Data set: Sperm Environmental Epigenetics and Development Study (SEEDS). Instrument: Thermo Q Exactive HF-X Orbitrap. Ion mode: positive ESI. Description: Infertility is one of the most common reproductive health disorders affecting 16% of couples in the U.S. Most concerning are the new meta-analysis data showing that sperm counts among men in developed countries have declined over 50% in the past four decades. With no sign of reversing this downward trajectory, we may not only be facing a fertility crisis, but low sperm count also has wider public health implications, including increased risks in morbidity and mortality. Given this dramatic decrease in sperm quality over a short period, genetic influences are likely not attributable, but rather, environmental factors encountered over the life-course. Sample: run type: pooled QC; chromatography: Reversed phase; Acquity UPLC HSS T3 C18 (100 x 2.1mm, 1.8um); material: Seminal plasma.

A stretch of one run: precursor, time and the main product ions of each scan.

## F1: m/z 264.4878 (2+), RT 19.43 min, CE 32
- picco 96.9376 int. 8
- picco 128.9637 int. 9
- picco 146.9742 int. 20
- picco 209.8772 int. 6
- picco 218.4473 int. 7
- picco 220.4438 int. 23
- picco 220.9449 int. 7
- picco 227.4517 int. 100
- picco 227.9517 int. 32
- picco 229.4498 int. 13
- picco 234.4592 int. 43
- picco 234.9599 int. 16
- picco 236.4571 int. 47
- picco 236.9568 int. 17
- picco 241.8607 int. 7
- picco 243.4646 int. 18
- picco 243.9642 int. 6
- picco 289.9184 int. 14

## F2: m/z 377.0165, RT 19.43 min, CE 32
- picco 90.9776 int. 13
- picco 202.8734 int. 22
- picco 220.8838 int. 12
- picco 278.9457 int. 21
- picco 296.9543 int. 31
- picco 310.9694 int. 13
- picco 312.3736 int. 14
- picco 316.9577 int. 20
- picco 321.3783 int. 15
- picco 328.4037 int. 28
- picco 337.4075 int. 12
- picco 339.4084 int. 11
- picco 340.4058 int. 45
- picco 346.9187 int. 13
- picco 348.4064 int. 38
- picco 348.9146 int. 18
- picco 349.4073 int. 100
- picco 358.4153 int. 26

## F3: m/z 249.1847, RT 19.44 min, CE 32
- picco 96.9369 int. 2
- picco 105.0332 int. 1
- picco 115.0754 int. 1
- picco 130.9999 int. 1
- picco 146.9752 int. 4
- picco 147.9922 int. 5
- picco 152.9867 int. 1
- picco 189.0085 int. 3
- picco 193.9968 int. 1
- picco 203.0238 int. 2
- picco 203.8838 int. 2
- picco 208.8818 int. 2
- picco 217.0163 int. 1
- picco 220.9451 int. 1
- picco 227.9533 int. 4
- picco 233.1541 int. 10
- picco 235.0223 int. 1
- picco 249.1862 int. 100

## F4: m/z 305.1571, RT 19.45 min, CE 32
- picco 51.9403 int. 14
- picco 67.9351 int. 22
- picco 84.9377 int. 6
- picco 201.8659 int. 26
- picco 202.8734 int. 56
- picco 203.8798 int. 19
- picco 216.8902 int. 9
- picco 218.8683 int. 66
- picco 219.8755 int. 24
- picco 220.8840 int. 89
- picco 221.8855 int. 9
- picco 230.8653 int. 7
- picco 232.8818 int. 6
- picco 234.8996 int. 14
- picco 242.9050 int. 12
- picco 276.8523 int. 7
- picco 290.9631 int. 23
- picco 305.1582 int. 100

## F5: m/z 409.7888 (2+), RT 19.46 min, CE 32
- picco 79.4662 int. 13
- picco 90.9763 int. 16
- picco 157.6640 int. 17
- picco 184.0736 int. 100
- picco 222.9477 int. 15
- picco 229.0786 int. 19
- picco 267.2925 int. 15
- picco 402.3148 int. 15
- picco 409.7872 int. 44
- picco 738.4452 int. 14
- picco 764.8534 int. 15

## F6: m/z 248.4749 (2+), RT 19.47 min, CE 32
- picco 96.9384 int. 22
- picco 146.9755 int. 34
- picco 147.9913 int. 34
- picco 159.0641 int. 55
- picco 186.0070 int. 20
- picco 188.0228 int. 64
- picco 189.0070 int. 36
- picco 216.0208 int. 16
- picco 217.0083 int. 14
- picco 220.4435 int. 42
- picco 220.9451 int. 14
- picco 227.4520 int. 100
- picco 227.9516 int. 45
- picco 229.4517 int. 22
- picco 233.1563 int. 22
- picco 234.0317 int. 39
- picco 236.4565 int. 58
- picco 289.9185 int. 24

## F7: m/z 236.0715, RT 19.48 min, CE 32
- picco 51.9402 int. 21
- picco 83.9298 int. 16
- picco 90.9766 int. 15
- picco 104.9476 int. 14
- picco 106.9452 int. 18
- picco 106.9628 int. 20
- picco 107.9617 int. 100
- picco 108.9593 int. 37
- picco 125.9715 int. 32
- picco 127.9679 int. 15
- picco 130.9426 int. 13
- picco 174.0065 int. 78
- picco 175.9977 int. 23
- picco 176.0224 int. 39
- picco 190.0370 int. 14
- picco 207.9682 int. 17
- picco 208.0497 int. 17
- picco 221.9544 int. 15

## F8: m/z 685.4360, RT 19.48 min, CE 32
- picco 184.0746 int. 1
- picco 302.7963 int. 2
- picco 317.2142 int. 1
- picco 685.4348 int. 100

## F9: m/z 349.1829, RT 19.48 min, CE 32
- picco 64.9772 int. 1
- picco 80.9480 int. 2
- picco 139.0160 int. 2
- picco 200.8788 int. 8
- picco 201.8799 int. 1
- picco 215.0205 int. 1
- picco 216.8729 int. 6
- picco 217.8821 int. 1
- picco 218.8906 int. 6
- picco 228.8721 int. 1
- picco 272.9830 int. 7
- picco 302.9461 int. 8
- picco 320.9592 int. 11
- picco 338.9716 int. 1
- picco 349.1830 int. 100

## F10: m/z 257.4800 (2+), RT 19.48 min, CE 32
- picco 80.9477 int. 14
- picco 125.0257 int. 30
- picco 166.9457 int. 17
- picco 180.9615 int. 72
- picco 182.9413 int. 11
- picco 194.9771 int. 37
- picco 196.9561 int. 71
- picco 202.8877 int. 23
- picco 203.8832 int. 10
- picco 210.9719 int. 100
- picco 214.9686 int. 14
- picco 217.8818 int. 19
- picco 218.8808 int. 24
- picco 219.8794 int. 16
- picco 224.9879 int. 33
- picco 227.4527 int. 16
- picco 228.9816 int. 11
- picco 242.9996 int. 22

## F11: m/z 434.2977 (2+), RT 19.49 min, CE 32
- picco 80.9483 int. 5
- picco 86.0965 int. 16
- picco 90.9765 int. 7
- picco 184.0734 int. 100
- picco 184.1086 int. 8
- picco 202.8712 int. 5
- picco 236.2401 int. 6
- picco 237.0796 int. 16
- picco 256.0033 int. 9
- picco 258.9990 int. 6
- picco 262.2513 int. 8
- picco 264.2685 int. 9
- picco 368.8445 int. 9
- picco 403.8929 int. 5
- picco 424.7906 int. 24
- picco 425.2950 int. 8
- picco 425.7939 int. 32
- picco 434.2977 int. 9

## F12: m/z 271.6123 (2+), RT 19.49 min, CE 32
- picco 105.0341 int. 19
- picco 108.9415 int. 31
- picco 110.9566 int. 95
- picco 198.8825 int. 43
- picco 199.8846 int. 50
- picco 200.8913 int. 75
- picco 201.8906 int. 50
- picco 202.8926 int. 27
- picco 214.9131 int. 100
- picco 216.8719 int. 62
- picco 217.8882 int. 44
- picco 218.8897 int. 92
- picco 224.9505 int. 91
- picco 228.9364 int. 24
- picco 234.4589 int. 24
- picco 234.9593 int. 20
- picco 238.9670 int. 26
- picco 242.9595 int. 73
